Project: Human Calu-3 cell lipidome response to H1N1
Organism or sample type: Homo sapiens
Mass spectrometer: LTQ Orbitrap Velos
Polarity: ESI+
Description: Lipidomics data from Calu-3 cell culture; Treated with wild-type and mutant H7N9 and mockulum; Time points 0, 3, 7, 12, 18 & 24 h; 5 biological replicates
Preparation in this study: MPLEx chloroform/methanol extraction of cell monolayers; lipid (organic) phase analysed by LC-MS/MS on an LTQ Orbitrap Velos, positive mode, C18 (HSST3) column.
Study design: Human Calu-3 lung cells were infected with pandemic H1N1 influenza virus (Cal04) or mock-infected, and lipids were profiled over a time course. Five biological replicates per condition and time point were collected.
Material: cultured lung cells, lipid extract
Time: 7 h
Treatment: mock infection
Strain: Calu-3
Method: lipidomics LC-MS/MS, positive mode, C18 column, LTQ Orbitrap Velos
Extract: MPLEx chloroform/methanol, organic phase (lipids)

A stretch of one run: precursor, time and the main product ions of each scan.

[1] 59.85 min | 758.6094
strong (>30%): 184.016 635.695 699.644
medium (5-30%): 166.023 407.328 418.361 504.491 548.369 634.590 655.646 670.591 740.793 742.570
weak (<5%): 246.131 294.356 618.828 661.739

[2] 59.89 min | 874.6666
strong (>30%): 184.022
medium (5-30%): 492.506 733.802 814.658 815.740
weak (<5%): 490.498 564.588 689.826 691.691 787.685 856.776

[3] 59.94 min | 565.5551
strong (>30%): 141.166 225.256 239.217 253.299 281.259 282.354 291.278 297.346 308.707 309.373 321.251 325.364 477.062 509.307 563.309
medium (5-30%): 169.163 271.165 310.379 327.288 453.109 481.563 547.471

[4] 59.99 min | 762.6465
strong (>30%): 184.007 762.646
medium (5-30%): 185.062 616.654 638.723 639.640
weak (<5%): 198.233 255.278 322.300 324.391 523.440 608.753

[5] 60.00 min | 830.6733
strong (>30%): 184.044
medium (5-30%): 185.114 385.285 489.207 490.131 492.313 522.383 547.279 563.275 707.559 771.850

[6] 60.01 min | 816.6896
strong (>30%): 184.073
medium (5-30%): 185.077 186.077
weak (<5%): 125.000

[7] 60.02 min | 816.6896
strong (>30%): 183.991 184.993 757.564
medium (5-30%): 186.069 631.645 718.575 759.633 773.610 798.603
weak (<5%): 490.447 492.506 578.314 615.580 633.625 682.454 693.708 758.335 795.098 807.881

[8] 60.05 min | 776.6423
strong (>30%): 184.020 652.677
medium (5-30%): 185.031 186.021 591.679
weak (<5%): 392.320

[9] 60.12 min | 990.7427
strong (>30%): 426.117 565.595 630.925 903.863 930.721 972.936
medium (5-30%): 323.336 345.072 387.944 389.194 390.070 424.996 620.315 623.498 667.013 743.146 771.148 810.844 837.118 858.823 931.575 934.630

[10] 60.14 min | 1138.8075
strong (>30%): 388.090 498.473 765.790 982.587 1120.922
medium (5-30%): 285.022 492.603 493.348 577.199 713.347 796.009 813.594 837.757 856.769 909.469 946.609 948.719 967.699 991.780 993.190 1080.065 1094.132

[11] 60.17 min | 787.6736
strong (>30%): 183.970 728.679
medium (5-30%): 185.014 663.663 769.751
weak (<5%): 503.280 523.351 604.656 641.560 727.533

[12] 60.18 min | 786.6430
strong (>30%): 184.005 727.647
medium (5-30%): 478.153 503.277 534.538 571.547 603.541 663.463 768.629
weak (<5%): 488.297 505.462 662.638 672.609

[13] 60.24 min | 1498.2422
strong (>30%): 748.688 749.687
medium (5-30%): 750.700 762.702 763.711 931.729 932.751
weak (<5%): 764.691 834.865 933.752 1438.286 1439.322

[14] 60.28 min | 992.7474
strong (>30%): 388.991 389.910 427.959 933.645 974.764 975.565
medium (5-30%): 329.956 388.220 429.052 650.797 677.570 688.390 709.758 789.637 798.502 808.772 810.614 932.721 934.701 950.519 956.534 974.121

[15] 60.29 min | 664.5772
strong (>30%): 184.192 238.040 309.283 325.224 351.339 416.221 570.321 581.778 607.731 608.699 646.492 647.447 650.435
medium (5-30%): 384.351 492.436 538.771

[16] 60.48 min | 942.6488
strong (>30%): 384.255 433.288 590.347 600.659 602.761 630.290 717.637 757.866 781.645 857.057 879.820 900.666 920.435 923.864
medium (5-30%): 233.894 377.991 504.753 592.610 662.496 719.654 881.563 905.973

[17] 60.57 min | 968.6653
strong (>30%): 431.258 492.459 626.653 628.680 644.775 653.599 670.632 712.536 715.040 868.891 887.972 896.259 908.972 925.799 933.400 948.180 951.010 951.961
medium (5-30%): 404.219 416.269 774.560 836.804

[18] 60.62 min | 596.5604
strong (>30%): 286.227 287.937 369.136 483.518 530.925 538.394 583.150

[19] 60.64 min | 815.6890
strong (>30%): 184.011
medium (5-30%): 185.087 717.504 797.746
weak (<5%): 186.102 550.568 756.707

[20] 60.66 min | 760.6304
strong (>30%): 184.039
medium (5-30%): 730.740
weak (<5%): 281.265 482.339 577.776 610.096 618.598 637.666 751.215

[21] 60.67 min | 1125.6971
strong (>30%): 955.536 1011.593 1067.739
medium (5-30%): 843.412 899.641 1107.923
weak (<5%): 561.334 753.073 857.782 862.701 956.385 1012.232 1068.733 1069.355

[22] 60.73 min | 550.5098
strong (>30%): 184.073
medium (5-30%): 107.049 149.059
weak (<5%): 270.243 474.071

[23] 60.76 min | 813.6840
strong (>30%): 184.013
medium (5-30%): 184.961 796.708
weak (<5%): 755.662

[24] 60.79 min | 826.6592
strong (>30%): 184.000
medium (5-30%): 185.051 186.073 641.704 685.755 767.655 817.372
weak (<5%): 643.906 774.828 818.249

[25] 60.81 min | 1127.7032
strong (>30%): 900.625 957.564 1013.115 1013.787 1067.796 1069.781 1109.919
medium (5-30%): 617.104 748.704 753.700 774.712 822.531 889.627 901.652 944.552 955.959 956.611 1011.775 1014.670 1021.019 1049.896 1109.080

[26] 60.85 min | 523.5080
strong (>30%): 184.038 184.940 406.037 505.085

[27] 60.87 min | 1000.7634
strong (>30%): 184.073 264.268 390.034 392.197 1000.749
medium (5-30%): 123.905 127.110 172.208 199.859 285.801 292.298 330.958 365.966 395.956 595.108 616.813 624.162 707.673 732.537

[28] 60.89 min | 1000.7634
strong (>30%): 676.740 940.571 981.867 982.630
medium (5-30%): 369.226 370.150 478.461 492.266 654.533 658.733 693.778 699.586 805.536 811.016 818.710 839.083 840.946 859.469 860.675 867.854 876.678 983.244

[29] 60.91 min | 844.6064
strong (>30%): 785.617 788.373
medium (5-30%): 502.589 506.305 549.373 721.770 786.467 787.549 826.623
weak (<5%): 493.191 505.382 519.851 546.349 560.351 625.530 702.540 758.328 770.025 789.344 801.759 827.588 830.016

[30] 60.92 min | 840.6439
strong (>30%): 184.057 655.623 781.618 840.653
medium (5-30%): 255.137 416.226 515.382 516.396 640.753 656.498 657.427 660.643 699.505 700.445 716.641 742.602 753.672 797.495 811.381 816.479 821.804 822.636

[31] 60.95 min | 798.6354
strong (>30%): 739.714
medium (5-30%): 183.994 670.570 738.705 740.703
weak (<5%): 186.163 207.936 594.278 615.639 616.251 649.068 700.715 737.726

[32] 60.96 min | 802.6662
strong (>30%): 184.052 661.754
medium (5-30%): 185.030 660.797 759.652
weak (<5%): 186.105 659.762 704.600 784.826

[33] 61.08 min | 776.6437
strong (>30%): 184.036
medium (5-30%): 185.015 186.090

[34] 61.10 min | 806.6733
strong (>30%): 626.603 644.690
medium (5-30%): 264.204 278.270 628.687
weak (<5%): 444.332 555.892 627.382 628.073 725.265 763.670

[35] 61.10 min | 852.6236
strong (>30%): 711.680
medium (5-30%): 184.043 185.052 566.571 709.735 710.797 770.770 793.664
weak (<5%): 186.124 565.544 667.765 712.364 792.716

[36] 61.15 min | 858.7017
strong (>30%): 184.051
medium (5-30%): 366.452 508.226 562.312 563.087 575.545 576.215 578.300 593.648 594.449 598.391 606.181 617.474 675.578 707.520 768.767 799.440 800.902 824.000 840.690 841.570 851.324

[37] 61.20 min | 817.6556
strong (>30%): 184.004
medium (5-30%): 185.018 719.799 758.805 799.752
weak (<5%): 186.063 187.022 427.282 524.314 533.649 632.941 695.473 771.541 774.572 781.620 800.659

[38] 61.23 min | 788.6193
strong (>30%): 184.102 664.573 729.747
medium (5-30%): 198.117 223.033 322.183 503.289 505.367 771.036

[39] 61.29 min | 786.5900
strong (>30%): 184.059 727.517
medium (5-30%): 491.999 503.400 768.639
weak (<5%): 462.971 472.383 532.419 560.614 601.765 641.736 662.454 663.504 668.632 744.575

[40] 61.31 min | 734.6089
strong (>30%): 183.995 296.278 478.373 589.623 611.600 726.080
medium (5-30%): 338.238 495.384

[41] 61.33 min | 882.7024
strong (>30%): 184.072 699.578 797.797 822.870 823.706 864.716
medium (5-30%): 464.412 478.505 490.564 492.586 504.431 518.698 544.344 572.673 684.863 730.080 768.602 795.454 805.670 826.653 839.838 865.529

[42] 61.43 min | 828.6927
strong (>30%): 184.079
medium (5-30%): 185.008 324.169 325.205 362.910 483.488 560.476 576.483 592.727 621.727 659.143 687.661 691.812 741.376 769.703 798.596 819.237
weak (<5%): 188.077 558.737 572.016 591.989 811.183

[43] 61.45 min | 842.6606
strong (>30%): 184.041 783.607 787.386 842.658
medium (5-30%): 505.222 702.756 731.473 815.458 824.851
weak (<5%): 503.034 506.453 547.368 572.104 578.331 671.602 719.377 726.391 784.496 788.191 809.652 818.578 825.784

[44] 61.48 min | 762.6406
strong (>30%): 183.999 294.359 639.748
medium (5-30%): 184.965 322.346 368.239 496.580 509.321 526.899 616.655 617.632 638.594 724.695 733.443 744.621 745.622 746.536
weak (<5%): 295.293 430.246 567.529 571.587 643.617

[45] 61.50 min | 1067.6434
strong (>30%): 390.034 843.394 899.455 955.518
medium (5-30%): 330.962 388.031 389.033 599.472 787.333 825.022 951.980 1007.619 1011.585
weak (<5%): 101.128 103.027 157.880 233.274 304.237 336.099 606.618 642.349 841.560

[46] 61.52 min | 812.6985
strong (>30%): 631.690 632.686 650.686 753.713
medium (5-30%): 184.002 630.709 634.725 649.642
weak (<5%): 207.999 605.605 620.709 627.628 629.663 633.613 648.625 752.918

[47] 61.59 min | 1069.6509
strong (>30%): 1013.662
medium (5-30%): 957.574 1012.756
weak (<5%): 956.528 1014.361

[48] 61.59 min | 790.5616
strong (>30%): 184.050
medium (5-30%): 185.051 605.725 666.599 731.482 733.712 734.575 772.749
weak (<5%): 166.073 410.389 482.466 505.604 526.696 644.847 649.573 677.263 678.158 692.648 747.624 773.797

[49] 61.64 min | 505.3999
strong (>30%): 221.011 234.106 283.209 303.273 309.224 446.661 487.462 488.334 495.308 501.683
medium (5-30%): 222.973 253.190 321.328 427.439

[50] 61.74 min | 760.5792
strong (>30%): 183.963
medium (5-30%): 477.418 504.523 506.680 518.256 563.792 619.682 685.851 705.623 742.461
weak (<5%): 423.249 509.095 510.137 577.255 699.916 707.846 743.638

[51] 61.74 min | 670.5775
strong (>30%): 652.694
medium (5-30%): 385.347 634.643 653.708
weak (<5%): 384.408 616.736

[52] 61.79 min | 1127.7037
strong (>30%): 774.929 1109.913
medium (5-30%): 354.343 492.689 557.316 589.781 707.654 757.538 772.711 795.715 812.621 836.798 844.753 985.803 993.584 1031.277 1067.486 1068.887 1069.813 1083.242 1085.808 1094.726

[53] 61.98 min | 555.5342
strong (>30%): 256.912 497.141 499.326 511.338
medium (5-30%): 183.956 186.939 347.959 441.370 484.547 529.465 537.080

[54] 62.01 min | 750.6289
strong (>30%): 184.016
medium (5-30%): 184.939 627.683 653.588 750.635
weak (<5%): 186.101 327.178 511.497 567.692 733.704

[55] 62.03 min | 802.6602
strong (>30%): 183.977
medium (5-30%): 184.973 186.068 661.622 759.572 784.599
weak (<5%): 490.321 743.627

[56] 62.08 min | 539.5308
strong (>30%): 226.277 281.167 282.351 283.323 299.365
medium (5-30%): 113.123 123.133 124.116 125.129 127.089 141.090 155.120 156.153 169.193 170.202 184.219 225.255 240.279 241.289 265.307 269.310 522.546

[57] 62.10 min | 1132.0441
strong (>30%): 503.168 565.284 690.593 713.599 846.695 1083.690 1113.874 1116.647
medium (5-30%): 496.726 529.662 540.242 656.681 703.372 727.616 865.270 947.238 996.505 1029.610 1034.784 1049.992 1097.806

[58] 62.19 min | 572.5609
strong (>30%): 430.189 450.319 457.227 513.439 516.215 554.619 555.390 562.138
medium (5-30%): 147.118 291.224 319.770 529.629 570.370

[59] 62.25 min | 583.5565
strong (>30%): 314.253 565.652
medium (5-30%): 239.301 313.202 315.364 564.604
weak (<5%): 179.084 253.106 259.192 293.168 340.373 383.349 400.172 421.443 483.116 491.929 511.402 523.488 525.769 566.483

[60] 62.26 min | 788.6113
strong (>30%): 184.101 664.635 732.142
medium (5-30%): 462.347 463.278 493.747 503.482 505.253 522.452 534.454 536.192 638.271 647.885 673.507 690.705 732.865 733.689 752.752 770.582

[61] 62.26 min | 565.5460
strong (>30%): 291.245 307.313 308.338 309.350
medium (5-30%): 123.121 135.035 150.189 163.116 165.182 192.201 193.239 197.197 206.206 226.276 235.194 252.088 253.111 267.313 282.250 289.225 290.314 297.230

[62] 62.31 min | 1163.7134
strong (>30%): 779.611 825.521 912.230 973.603 1076.906 1121.630 1145.936
medium (5-30%): 591.786 593.729 730.253 772.976 778.656 797.148 816.823 858.512 892.234 984.796 1074.490 1103.994 1128.950 1132.715 1147.173

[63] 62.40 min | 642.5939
strong (>30%): 624.595
medium (5-30%): 313.249 341.320 343.283 369.422 397.285 526.511 537.542 599.570 607.706 623.899 625.597
weak (<5%): 278.209 312.233 342.297 383.324 396.219 453.452 489.597 503.334 558.577 612.740
